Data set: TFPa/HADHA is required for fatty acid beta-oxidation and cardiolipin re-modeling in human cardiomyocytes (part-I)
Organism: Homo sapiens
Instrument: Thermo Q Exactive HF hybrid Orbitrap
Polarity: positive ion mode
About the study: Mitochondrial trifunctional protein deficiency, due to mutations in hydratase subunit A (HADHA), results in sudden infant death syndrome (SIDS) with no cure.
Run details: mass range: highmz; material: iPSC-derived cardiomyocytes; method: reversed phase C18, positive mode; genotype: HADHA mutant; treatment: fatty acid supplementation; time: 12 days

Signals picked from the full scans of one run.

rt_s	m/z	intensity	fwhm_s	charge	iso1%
395	1580.774	1.3e5	5	-	-
395	1681.274	1.2e5	2	1	148
395	1999.100	1.1e5	6	-	-
395	1626.773	1.1e5	5	-	-
395	1590.753	1.1e5	7	-	-
395	1644.764	9.4e4	6	2	125
395	1598.834	8.6e4	2	-	-
395	1262.993	6.8e4	2	2	124
395	1204.991	6.4e4	4	2	129
395	1264.451	5.9e4	3	-	-
395	1501.931	5.8e4	3	-	-
395	1672.287	5.5e4	5	-	-
396	1578.299	6.1e5	2	1	48
396	1607.262	5.1e5	3	1	105
396	1215.990	4.8e5	3	2	147
396	1591.250	3.9e5	7	1	99
396	1609.824	2.5e5	3	1	78
396	1590.236	2.4e5	7	-	-
396	1639.786	2.4e5	4	2	103
396	1610.317	2.4e5	2	-	-
396	1592.769	1.8e5	4	-	-
396	1651.802	1.7e5	5	2	239
396	1271.990	1.4e5	7	2	106
396	1232.455	1.2e5	5	2	117
396	1781.378	1.0e5	7	1	112
396	1270.983	8.8e4	6	-	-
396	1225.457	8.1e4	2	-	-
396	1668.281	8.1e4	2	1	91
396	1568.765	7.7e4	3	1	93
396	1678.824	7.6e4	5	-	-
396	1999.608	7.4e4	3	-	-
396	1268.976	7.1e4	5	-	-
396	1996.067	6.8e4	3	-	-
396	1579.753	6.7e4	3	-	-
396	1663.237	6.6e4	2	-	-
396	1255.970	5.1e4	4	-	-
396	1654.786	5.1e4	2	-	-
396	1212.956	4.9e4	3	-	-
396	1223.448	4.5e4	2	2	111
396	1454.190	3.9e5	3	1	98
396	1480.206	3.3e5	3	1	87
396	1257.980	1.6e5	3	2	151
396	1244.973	1.4e5	2	2	171
396	1680.291	1.2e5	2	-	-
396	1428.175	1.2e5	2	1	81
396	1636.226	1.1e5	2	-	-
396	1202.986	9.4e4	2	2	144
396	1707.307	8.4e4	2	1	81
396	1274.949	7.2e4	2	2	115
396	1681.786	7.2e4	2	2	242
396	1646.756	7.0e4	2	2	102
396	1236.955	6.7e4	1	-	-
396	1597.718	5.7e4	2	-	-
396	1755.355	5.3e4	4	-	-
396	1523.917	5.3e4	3	-	-
396	1676.217	4.6e4	2	-	-
396	1227.915	4.6e4	2	2	103
396	1436.180	4.4e4	2	1	118
397	1231.975	9.1e4	2	-	-
397	1288.459	6.8e4	3	2	100
397	1253.932	4.9e4	2	-	-
397	1301.459	4.8e4	1	-	-
397	1638.215	4.6e4	2	-	-
397	1572.234	6.2e4	2	-	-
397	1483.168	6.1e4	2	1	108
397	1241.427	4.6e4	3	-	-
398	1594.212	5.2e4	2	-	-
398	1506.222	4.4e4	4	1	94
405	1236.038	1.7e5	2	1	84
406	1421.094	4.8e4	3	-	-
407	1269.994	5.0e4	3	1	88
407	1320.009	6.2e4	3	1	95
408	1463.106	4.6e4	3	-	-
408	1413.088	4.6e4	3	1	91
408	1314.074	3.6e5	4	1	36
408	1548.202	5.1e4	3	1	84
408	1464.107	4.2e4	3	1	63
408	1387.881	3.1e5	5	1	78
408	1365.889	2.8e5	6	1	69
408	1419.824	2.1e5	4	1	80
408	1338.084	6.5e4	3	1	94
409	1477.784	5.3e4	3	1	86
409	1478.206	1.4e5	4	-	-
409	1219.092	4.2e4	3	1	93
409	1421.826	1.5e5	4	1	56
409	1383.846	4.9e4	4	1	80
409	1584.270	4.4e4	2	1	101
409	1422.092	5.3e4	2	-	-
409	1628.236	4.8e4	2	-	-
409	1211.084	4.0e5	3	1	76
409	1477.203	1.5e5	3	-	-
409	1479.208	7.5e4	4	-	-
409	1356.910	7.3e4	5	1	96
409	1471.107	5.5e4	2	1	91
409	1621.338	4.7e4	3	-	-
410	1322.877	1.3e5	4	1	38
410	1451.191	8.3e4	3	1	85
410	1597.293	5.0e4	3	1	102
411	1287.118	1.5e5	3	-	-
411	1619.320	1.1e5	3	-	-
